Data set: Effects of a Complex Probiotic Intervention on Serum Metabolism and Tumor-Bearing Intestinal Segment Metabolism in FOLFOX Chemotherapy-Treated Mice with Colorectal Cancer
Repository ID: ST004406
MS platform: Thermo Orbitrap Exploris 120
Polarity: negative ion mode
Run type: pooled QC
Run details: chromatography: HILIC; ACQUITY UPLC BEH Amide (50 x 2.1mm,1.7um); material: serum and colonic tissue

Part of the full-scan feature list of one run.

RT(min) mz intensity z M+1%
4.57 779.319 3.7e4 2 77
4.57 299.005 3.5e4 - -
4.57 673.704 3.1e4 2 83
4.57 848.818 3.0e4 1 41
4.57 259.022 2.9e4 - -
4.57 102.027 2.6e4 - -
4.59 796.322 6.6e4 2 81
4.59 162.030 4.8e4 - -
4.60 133.014 1.4e6 - -
4.60 141.016 9.1e5 - -
4.60 896.901 1.0e5 2 90
4.60 1088.524 4.3e4 - -
4.60 899.877 3.6e4 2 80
4.60 254.014 3.0e4 - -
4.60 154.975 2.5e4 - -
4.61 101.024 5.9e5 - -
4.61 804.319 2.6e5 2 71
4.61 196.994 1.3e5 - -
4.61 178.983 3.5e4 - -
4.61 535.877 3.5e4 - -
4.61 223.019 2.7e4 - -
4.63 195.050 9.6e4 - -
4.63 242.079 4.0e4 - -
4.63 360.952 3.0e4 - -
4.63 302.146 2.6e4 - -
4.63 305.000 2.4e4 - -
4.64 117.019 1.3e5 - -
4.64 274.989 2.3e4 - -
4.65 88.988 9.2e5 - -
4.65 1089.023 4.5e4 - -
4.65 163.024 3.1e4 - -
4.65 870.720 3.1e4 - -
4.65 170.991 2.6e4 - -
4.65 239.016 2.3e4 - -
4.67 340.930 7.9e4 - -
4.67 1088.650 5.6e4 - -
4.68 205.035 4.2e4 - -
4.68 161.009 4.0e4 - -
4.68 1088.402 3.5e4 - -
4.68 309.855 3.0e4 - -
4.69 967.577 6.9e4 - -
4.69 274.140 6.3e4 - -
4.69 824.250 3.6e4 2 75
4.69 305.022 2.8e4 - -
4.69 968.133 2.4e4 - -
4.69 1089.278 2.3e4 - -
4.71 1088.775 5.9e4 - -
4.71 236.064 3.2e4 - -
4.71 967.244 2.4e4 - -
4.72 111.008 7.5e4 - -
4.72 1088.900 5.9e4 - -
4.72 967.909 4.2e4 - -
4.73 141.016 8.4e5 - -
4.73 116.928 1.1e5 - -
4.74 425.080 5.7e4 - -
4.74 968.023 3.9e4 - -
4.76 611.143 4.8e4 - -
4.77 154.062 3.0e5 - -
4.77 365.040 1.0e5 - -
4.77 270.002 4.1e4 - -
4.77 967.355 4.1e4 - -
4.77 283.256 3.6e4 - -
4.80 967.467 4.5e4 3 159
4.81 116.928 1.1e5 - -
4.81 967.688 7.1e4 - -
4.81 213.085 7.0e4 - -
4.81 870.820 4.2e4 - -
4.83 216.059 5.2e4 - -
4.83 191.030 2.6e4 - -
4.83 191.028 2.6e4 - -
4.85 294.992 1.1e5 - -
4.85 87.008 4.0e4 - -
4.86 141.016 7.6e5 - -
4.86 133.014 7.2e5 - -
4.86 258.081 4.3e4 - -
4.86 305.047 3.6e4 - -
4.86 293.996 3.5e4 - -
4.86 78.959 2.3e4 - -
4.87 173.104 3.9e5 - -
4.87 131.082 2.2e5 1 8
4.87 111.008 1.3e5 - -
4.87 255.107 9.1e4 1 13
4.87 1089.151 3.2e4 - -
4.87 118.998 2.7e4 - -
4.87 75.009 2.4e4 - -
4.91 146.965 1.5e6 - -
4.91 88.988 3.7e5 - -
4.91 96.969 1.3e5 - -
4.91 278.999 6.2e4 - -
4.91 320.047 5.7e4 - -
4.91 90.027 3.8e4 - -
4.91 174.107 2.6e4 - -
4.91 110.024 2.5e4 - -
4.91 337.966 2.5e4 - -
4.92 278.000 5.9e5 - -
4.92 398.123 1.0e5 - -
4.92 174.946 4.1e4 - -
4.92 242.051 4.0e4 - -
4.92 149.046 3.8e4 - -
4.92 469.160 2.5e4 - -
4.92 337.109 2.4e4 - -
4.93 145.098 5.5e5 - -
4.93 319.062 1.2e5 - -
4.93 313.185 4.6e4 - -
4.93 341.191 2.8e4 - -
4.93 265.056 2.6e4 - -
4.95 355.977 2.4e5 1 18
4.95 330.031 7.9e4 1 16
4.96 279.996 4.0e4 - -
4.97 227.101 1.3e5 - -
4.97 230.075 1.1e5 1 8
4.97 307.150 1.0e5 - -
4.97 348.041 7.0e4 - -
4.97 146.101 4.2e4 - -
4.97 369.096 2.6e4 - -
4.98 229.979 2.7e4 - -
5.01 425.122 8.7e4 - -
5.03 373.896 1.1e5 - -
5.03 433.954 4.7e4 1 23
5.03 357.973 2.7e4 - -
5.03 296.919 2.6e4 - -
5.05 249.986 3.4e4 - -
5.06 116.928 1.3e5 - -
5.06 227.004 9.2e4 - -
5.06 403.943 5.5e4 1 28
5.07 141.016 6.6e5 - -
5.07 101.024 2.5e5 - -
5.07 307.956 6.2e4 - -
5.07 1088.402 2.3e4 - -
5.08 247.989 4.5e5 - -
5.08 88.988 3.0e5 - -
5.08 248.988 4.5e4 1 27
5.08 181.014 3.2e4 - -
5.08 385.933 3.2e4 - -
5.10 325.966 1.5e5 1 18
5.10 295.919 1.5e5 - -
5.11 237.950 1.6e5 - -
5.12 236.952 2.6e5 - -
5.12 234.921 4.9e4 - -
5.13 313.930 1.8e6 - -
5.13 166.983 1.3e5 - -
5.13 374.895 2.9e4 - -
5.13 129.055 2.7e4 - -
5.15 391.907 5.8e5 1 22
5.15 469.884 9.2e4 1 26
5.15 233.923 6.5e4 - -
5.15 304.927 3.7e4 - -
5.15 239.871 3.6e4 - -
5.16 311.901 2.3e4 - -
5.17 232.978 1.3e5 - -
5.17 240.870 9.9e4 - -
5.17 238.869 6.7e4 - -
5.17 244.960 5.2e4 - -
5.18 141.016 6.5e5 - -
5.18 133.014 5.0e5 - -
5.18 314.929 3.2e5 - -
5.18 315.926 1.8e5 - -
5.18 116.928 1.8e5 - -
5.18 192.911 9.9e4 - -
5.18 173.957 9.5e4 - -
5.18 82.954 7.7e4 - -
5.18 237.870 6.4e4 - -
5.18 126.905 5.3e4 - -
5.18 370.868 5.2e4 1 24
5.18 367.925 4.5e4 - -
5.18 444.903 4.1e4 - -
5.18 284.919 3.9e4 - -
5.18 84.951 2.6e4 - -
5.20 172.957 9.3e5 - -
5.20 232.924 4.0e5 - -
5.20 195.905 3.5e5 - -
5.20 88.988 3.1e5 - -
5.20 350.860 1.6e5 1 28
5.20 292.890 1.6e5 - -
5.20 310.901 9.7e4 - -
5.20 196.903 9.1e4 - -
5.20 154.947 7.6e4 - -
5.20 372.970 6.3e4 1 17
5.20 234.871 5.8e4 - -
5.20 286.910 5.1e4 - -
5.20 237.957 4.6e4 - -
5.20 256.960 4.1e4 - -
5.20 428.837 3.3e4 - -
5.20 293.890 3.1e4 - -
5.20 292.945 3.0e4 - -
5.20 112.040 2.9e4 - -
5.21 340.930 7.3e4 - -
5.21 242.872 3.6e4 - -
5.21 390.832 3.1e4 - -
5.22 141.016 5.6e5 - -
5.22 208.934 1.2e5 - -
5.22 236.869 3.7e4 - -
5.22 318.847 2.3e4 - -
5.24 174.954 6.5e4 - -
5.24 210.931 5.7e4 - -
5.24 360.932 2.3e4 - -
5.26 254.960 3.8e4 - -
5.26 396.864 2.4e4 - -
5.28 334.896 3.8e4 - -
5.28 337.897 3.6e4 - -
5.28 256.919 3.5e4 - -
5.46 336.898 1.4e5 - -
5.46 94.980 9.2e4 - -
5.47 418.901 7.4e4 - -
5.47 440.884 2.7e4 - -
5.51 254.881 2.5e4 - -
5.57 116.928 8.6e4 - -
5.57 538.860 3.4e4 - -
5.58 434.874 4.1e4 - -
5.61 274.879 8.1e4 - -
5.62 272.882 9.3e5 - -
5.62 273.882 2.1e5 - -
5.62 270.888 5.1e4 - -
5.62 252.883 2.7e4 - -
5.68 116.928 1.0e5 - -
5.76 141.016 3.5e5 - -
5.78 283.256 2.6e4 - -
5.83 116.928 1.2e5 - -
